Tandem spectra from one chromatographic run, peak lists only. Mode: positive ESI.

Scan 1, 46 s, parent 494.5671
{"msms": [[392.2365, 12], [405.9254, 12], [494.5699, 100]]}

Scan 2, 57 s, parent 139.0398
{"msms": [[111.0448, 53], [116.0108, 10], [116.9699, 10], [139.0361, 100]]}

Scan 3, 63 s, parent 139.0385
{"msms": [[79.9505, 12], [93.0319, 19], [97.9904, 6], [111.0472, 29], [115.9638, 7], [128.0033, 13], [134.0237, 10], [139.0406, 100]]}

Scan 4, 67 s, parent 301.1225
{"msms": [[131.0827, 96], [231.1352, 100], [259.1718, 53], [261.2337, 70]]}

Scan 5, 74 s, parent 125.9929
{"msms": [[84.9607, 100], [114.5381, 5]]}

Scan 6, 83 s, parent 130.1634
{"msms": [[84.9575, 83], [104.0501, 79], [110.0222, 100], [111.8396, 23]]}

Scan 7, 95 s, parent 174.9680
{"msms": [[97.9923, 62], [133.9280, 100], [159.9714, 34], [170.9633, 44], [173.1014, 73]]}

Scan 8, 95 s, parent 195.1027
{"msms": [[121.0163, 5], [145.0348, 35], [171.9603, 19], [172.1220, 25], [187.9275, 14], [195.1006, 100]]}

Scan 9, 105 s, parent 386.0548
{"msms": [[153.9000, 5], [172.1298, 24], [205.0443, 51], [223.0556, 27], [229.0573, 13], [253.0696, 17], [263.0650, 23], [265.0744, 20], [283.0778, 23], [284.0687, 8], [301.0860, 16], [363.0419, 100], [365.0515, 20], [381.0457, 45]]}

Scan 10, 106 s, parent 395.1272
{"msms": [[170.9944, 16], [340.0316, 16], [364.1137, 4], [395.1230, 100]]}

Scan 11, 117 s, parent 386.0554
{"msms": [[224.0365, 22], [253.0664, 19], [265.0689, 100], [280.0789, 23], [283.0754, 83], [363.0436, 60], [363.0753, 13], [381.0568, 23]]}

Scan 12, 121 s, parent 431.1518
{"msms": [[271.0336, 5], [334.0643, 2], [345.1479, 15], [369.1635, 13], [387.1572, 37], [413.1317, 6], [431.1522, 100]]}

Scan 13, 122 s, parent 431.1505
{"msms": [[289.0492, 8], [345.1458, 20], [387.1625, 20], [431.1488, 100]]}

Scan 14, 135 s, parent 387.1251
{"msms": [[101.0703, 25], [126.9997, 26], [207.1390, 21], [343.1372, 40], [387.1195, 100]]}

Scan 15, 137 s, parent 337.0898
{"msms": [[293.0204, 17], [317.0598, 100], [322.0920, 98]]}

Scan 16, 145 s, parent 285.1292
{"msms": [[85.0252, 73], [131.0029, 78], [157.1028, 100], [262.0374, 61]]}

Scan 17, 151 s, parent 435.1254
{"msms": [[195.0300, 34], [285.1051, 20], [330.0833, 21], [373.0370, 21], [435.1251, 100]]}

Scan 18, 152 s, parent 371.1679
{"msms": [[297.4922, 100], [336.4416, 26], [355.9588, 75]]}

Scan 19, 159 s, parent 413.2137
{"msms": [[203.0480, 5], [233.1158, 13], [297.2692, 6], [301.1550, 5], [351.1777, 2], [390.0165, 9], [413.2140, 100]]}

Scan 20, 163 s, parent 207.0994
{"msms": [[73.0646, 15], [166.1039, 5], [207.1001, 100]]}

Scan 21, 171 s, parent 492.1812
{"msms": [[158.1237, 4], [169.0556, 19], [225.9658, 19], [492.1815, 100]]}

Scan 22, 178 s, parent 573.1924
{"msms": [[249.0753, 100]]}

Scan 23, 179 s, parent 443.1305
{"msms": [[236.1120, 10], [240.0136, 21], [443.1347, 100]]}

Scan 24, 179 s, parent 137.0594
{"msms": [[91.0567, 11], [122.0287, 8], [137.0580, 100]]}

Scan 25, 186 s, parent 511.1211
{"msms": [[243.0541, 13], [275.8698, 7], [349.1977, 16], [505.5218, 8], [511.1166, 100]]}

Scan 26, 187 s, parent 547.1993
{"msms": [[126.9977, 21], [403.0685, 18], [443.1896, 14], [497.1492, 16], [502.1751, 15], [503.2182, 56], [503.2538, 12], [503.8248, 4], [504.3648, 6], [505.6112, 12], [505.8348, 12], [547.1927, 100]]}

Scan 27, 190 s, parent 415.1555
{"msms": [[177.0099, 12], [191.0992, 14], [287.0854, 6], [353.1549, 7], [371.1755, 33], [415.1588, 100]]}

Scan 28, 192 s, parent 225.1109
{"msms": [[79.9806, 16], [95.0820, 6], [163.0840, 21], [166.1088, 11], [177.0521, 10], [182.0922, 11], [195.0992, 13], [210.0762, 13], [210.2030, 4], [225.1142, 100]]}

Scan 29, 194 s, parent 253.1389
{"msms": [[189.1284, 10], [193.9708, 13], [207.0046, 12], [249.1255, 3], [253.1417, 100]]}

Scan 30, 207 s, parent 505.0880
{"msms": [[161.0217, 12], [163.2060, 4], [287.0532, 100], [505.0945, 54]]}

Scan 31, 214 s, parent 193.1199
{"msms": [[112.9649, 13], [141.9936, 15], [151.9310, 19], [160.0092, 23], [163.0405, 97], [169.9434, 20], [170.9400, 18], [193.1189, 100]]}

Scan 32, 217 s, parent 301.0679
{"msms": [[134.1524, 3], [153.1264, 9], [168.0024, 15], [269.0441, 8], [286.0450, 37], [301.0717, 100]]}

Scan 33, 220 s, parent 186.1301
{"msms": [[77.0077, 9], [79.0217, 7], [82.0707, 11], [97.0480, 13], [127.0891, 19], [145.0013, 8], [145.1033, 57], [154.1566, 3], [163.1137, 100], [164.1292, 11], [171.2026, 8], [181.1258, 17], [186.1268, 30]]}

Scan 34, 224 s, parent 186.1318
{"msms": [[99.0639, 13], [127.0907, 19], [145.1042, 19], [151.0673, 16], [152.9963, 20], [163.1135, 100], [163.1934, 7], [163.7984, 9], [164.1191, 11], [173.2166, 10], [181.1257, 91], [186.1297, 39]]}

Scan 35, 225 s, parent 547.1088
{"msms": [[269.0448, 6], [286.0327, 3], [287.0557, 100], [287.7297, 2], [288.0583, 13], [290.0036, 3], [330.6511, 3], [397.2032, 6], [400.3752, 5], [400.7890, 3], [547.1086, 55]]}

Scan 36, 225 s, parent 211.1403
{"msms": [[91.0588, 15], [107.0893, 12], [109.0650, 32], [109.1004, 10], [123.0810, 7], [133.1029, 26], [151.1122, 100], [153.0555, 13], [161.0597, 5], [165.0206, 13], [165.0553, 11], [174.8191, 2], [183.0301, 10], [188.0613, 12], [188.0945, 31], [188.1376, 2], [197.0426, 10]]}

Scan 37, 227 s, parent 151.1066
{"msms": [[94.0451, 2], [105.0694, 2], [107.0917, 3], [109.0653, 100], [109.1002, 7], [123.0806, 22], [123.1195, 6]]}

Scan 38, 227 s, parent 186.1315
{"msms": [[81.0043, 12], [84.9610, 10], [99.0618, 4], [127.0961, 22], [145.1041, 10], [162.8403, 11], [163.1172, 100], [181.1224, 9], [183.1346, 13]]}

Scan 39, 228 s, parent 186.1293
{"msms": [[79.0233, 7], [99.0656, 7], [107.0539, 7], [114.8871, 10], [121.0642, 10], [127.0988, 13], [144.9913, 5], [145.1025, 25], [163.1134, 100], [181.1249, 20], [186.1326, 24]]}

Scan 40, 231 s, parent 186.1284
{"msms": [[75.0232, 7], [89.0439, 5], [97.0480, 8], [121.0684, 13], [127.0946, 13], [135.9754, 10], [143.9975, 6], [145.1052, 21], [163.1140, 100], [165.9577, 8], [170.1118, 8], [181.0048, 7], [181.1216, 17], [186.1286, 29]]}

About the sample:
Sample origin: Rosmarinus officinalis
Acquired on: Maxis II qTOF
Study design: 3D molecular cartography of a rosemary plant, mapping metabolite distribution across plant zones and organs (leaf, stem, flower). Samples were taken from numbered zones of one plant, with solvent blanks included.
Method: Maxis II qTOF
Setting: plant zone 2
Material: leaf
Study: Rosmarinus officinalis - Rosemary plant - 3D molecular cartography
MassIVE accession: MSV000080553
